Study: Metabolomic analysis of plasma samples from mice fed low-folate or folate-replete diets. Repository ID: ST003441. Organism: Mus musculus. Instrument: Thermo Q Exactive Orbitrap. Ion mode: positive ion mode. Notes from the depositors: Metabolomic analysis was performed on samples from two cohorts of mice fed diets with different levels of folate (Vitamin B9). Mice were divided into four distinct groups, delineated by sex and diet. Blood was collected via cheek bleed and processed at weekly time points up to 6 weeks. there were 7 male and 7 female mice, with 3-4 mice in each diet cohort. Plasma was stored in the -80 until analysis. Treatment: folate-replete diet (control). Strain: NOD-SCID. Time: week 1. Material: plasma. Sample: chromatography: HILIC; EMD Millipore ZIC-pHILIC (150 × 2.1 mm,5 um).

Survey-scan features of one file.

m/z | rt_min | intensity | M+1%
750.486 | 8.44 | 4.0e5 | -
716.467 | 8.44 | 3.8e5 | -
683.134 | 8.44 | 3.4e5 | -
751.494 | 8.44 | 3.3e5 | -
715.615 | 8.44 | 3.2e5 | -
327.008 | 8.44 | 2.0e5 | -
260.124 | 8.44 | 1.8e5 | -
744.822 | 8.46 | 6.5e5 | -
247.058 | 8.46 | 5.4e5 | -
988.700 | 8.46 | 5.4e5 | -
334.140 | 8.46 | 5.0e5 | -
271.092 | 8.46 | 4.3e5 | -
681.902 | 8.46 | 3.7e5 | -
346.160 | 8.46 | 3.6e5 | -
803.290 | 8.46 | 3.2e5 | -
90.055 | 8.46 | 3.0e5 | -
181.033 | 8.46 | 2.8e5 | -
86.060 | 8.46 | 2.2e5 | -
710.783 | 8.48 | 4.5e5 | -
751.593 | 8.48 | 4.2e5 | -
203.103 | 8.48 | 3.8e5 | -
139.050 | 8.48 | 3.8e5 | -
988.587 | 8.48 | 3.6e5 | -
683.360 | 8.48 | 3.2e5 | -
683.312 | 8.48 | 2.4e5 | -
710.829 | 8.50 | 4.8e5 | -
710.740 | 8.50 | 4.1e5 | -
681.949 | 8.50 | 3.5e5 | -
230.102 | 8.50 | 2.7e5 | -
789.199 | 8.50 | 2.6e5 | -
937.303 | 8.50 | 2.2e5 | -
751.394 | 8.52 | 5.8e5 | -
750.248 | 8.52 | 4.7e5 | -
868.457 | 8.52 | 4.5e5 | -
706.799 | 8.52 | 4.0e5 | -
127.050 | 8.52 | 3.7e5 | -
188.103 | 8.52 | 2.7e5 | -
744.585 | 8.54 | 7.0e5 | -
262.128 | 8.54 | 6.2e5 | -
203.015 | 8.54 | 5.0e5 | -
